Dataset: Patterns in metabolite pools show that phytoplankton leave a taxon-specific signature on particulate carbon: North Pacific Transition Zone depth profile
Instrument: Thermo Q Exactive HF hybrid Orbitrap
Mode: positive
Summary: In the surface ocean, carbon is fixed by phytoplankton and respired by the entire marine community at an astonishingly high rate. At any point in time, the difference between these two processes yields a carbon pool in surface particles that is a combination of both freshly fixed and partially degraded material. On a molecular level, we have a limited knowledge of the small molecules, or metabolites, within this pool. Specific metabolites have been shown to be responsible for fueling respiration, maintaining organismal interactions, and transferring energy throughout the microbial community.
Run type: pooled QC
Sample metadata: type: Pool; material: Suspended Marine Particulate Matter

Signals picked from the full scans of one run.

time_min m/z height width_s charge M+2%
9.14 447.692 4.7e4 35 - -
9.15 146.117 1.9e5 19 - -
9.15 120.096 4.3e4 10 - -
9.15 138.973 4.1e4 14 - -
9.15 107.086 3.8e4 29 - -
9.15 719.879 3.8e4 28 - -
9.15 207.069 3.6e4 15 - -
9.15 180.159 3.6e4 35 - -
9.15 335.206 3.5e4 8 - -
9.15 223.116 3.0e4 25 - -
9.17 196.097 1.9e5 15 - -
9.17 134.081 9.5e4 24 - -
9.17 161.092 9.0e4 22 - -
9.17 76.103 9.0e4 17 - -
9.17 289.084 5.7e4 12 - -
9.17 385.197 5.3e4 27 - -
9.17 157.042 3.5e4 9 - -
9.18 227.537 3.3e4 4 - -
9.20 145.105 3.5e4 18 - -
9.21 284.099 8.7e4 15 - -
9.21 105.045 3.5e4 34 - -
9.23 113.035 6.0e4 36 - -
9.23 162.043 5.3e4 66 - -
9.23 411.109 4.8e4 13 - -
9.23 172.110 3.3e4 9 - -
9.24 373.095 1.3e5 19 - -
9.24 192.123 6.0e4 31 - -
9.24 427.104 5.4e4 13 - -
9.24 429.981 4.2e4 9 - -
9.24 161.038 3.6e4 22 - -
9.24 481.115 3.1e4 10 - -
9.26 103.956 2.2e5 20 - -
9.26 288.203 4.6e4 32 - -
9.26 249.185 4.2e4 56 - -
9.26 285.145 3.3e4 6 - -
9.26 165.077 3.2e4 14 - -
9.26 210.076 3.1e4 7 - -
9.27 257.186 1.8e5 13 - -
9.27 126.896 8.5e4 21 - -
9.27 145.979 8.3e4 20 - -
9.27 221.898 6.7e4 13 - -
9.27 229.118 5.7e4 25 - -
9.27 154.072 4.7e4 15 - -
9.27 184.133 4.5e4 26 - -
9.27 288.290 3.9e4 18 - -
9.27 171.077 3.8e4 16 - -
9.27 130.106 3.3e4 7 - -
9.29 186.113 1.4e5 22 - -
9.29 156.102 1.3e5 17 - -
9.29 428.276 1.1e5 21 - -
9.29 322.848 8.8e4 14 - -
9.29 326.844 5.3e4 13 - -
9.29 128.107 3.7e4 7 - -
9.29 206.103 3.3e4 8 - -
9.29 122.081 2.9e4 7 - -
9.30 124.897 8.3e4 20 - -
9.30 194.887 6.5e4 13 - -
9.30 456.884 5.1e4 11 - -
9.30 131.163 3.7e4 8 - -
9.30 439.891 3.6e4 18 - -
9.30 245.059 3.6e4 8 - -
9.30 164.067 3.1e4 9 - -
9.32 192.888 6.6e4 16 - -
9.32 132.965 6.4e4 15 - -
9.32 284.197 5.1e4 25 - -
9.32 200.103 4.7e4 16 - -
9.32 122.097 3.7e4 43 - -
9.32 199.217 3.3e4 10 - -
9.32 97.065 3.1e4 10 - -
9.33 153.074 1.9e5 19 - -
9.33 234.918 1.4e5 14 - -
9.33 324.846 1.3e5 11 - -
9.33 444.271 1.2e5 20 1 -
9.33 189.087 1.2e5 7 - -
9.33 444.867 8.9e4 13 - -
9.33 219.899 7.1e4 15 - -
9.33 130.050 6.7e4 14 - -
9.33 291.069 5.8e4 16 - -
9.33 272.970 5.3e4 22 - -
9.33 190.957 5.1e4 13 - -
9.33 458.883 4.9e4 10 - -
9.33 149.014 4.6e4 13 - -
9.33 188.958 4.5e4 14 - -
9.33 167.007 4.3e4 14 - -
9.33 285.030 4.1e4 28 - -
9.33 147.977 4.0e4 16 - -
9.33 151.050 3.8e4 18 - -
9.33 211.108 3.6e4 8 - -
9.35 130.967 1.5e5 16 - -
9.35 549.071 1.3e5 20 - -
9.35 337.983 1.1e5 23 - -
9.35 442.869 1.1e5 12 - -
9.35 105.954 9.9e4 20 - -
9.35 357.098 7.3e4 20 - -
9.35 105.074 7.0e4 32 - -
9.35 63.058 5.1e4 37 - -
9.35 216.124 4.4e4 60 - -
9.35 232.137 4.3e4 47 - -
9.35 356.938 4.3e4 8 - -
9.35 545.064 4.2e4 7 - -
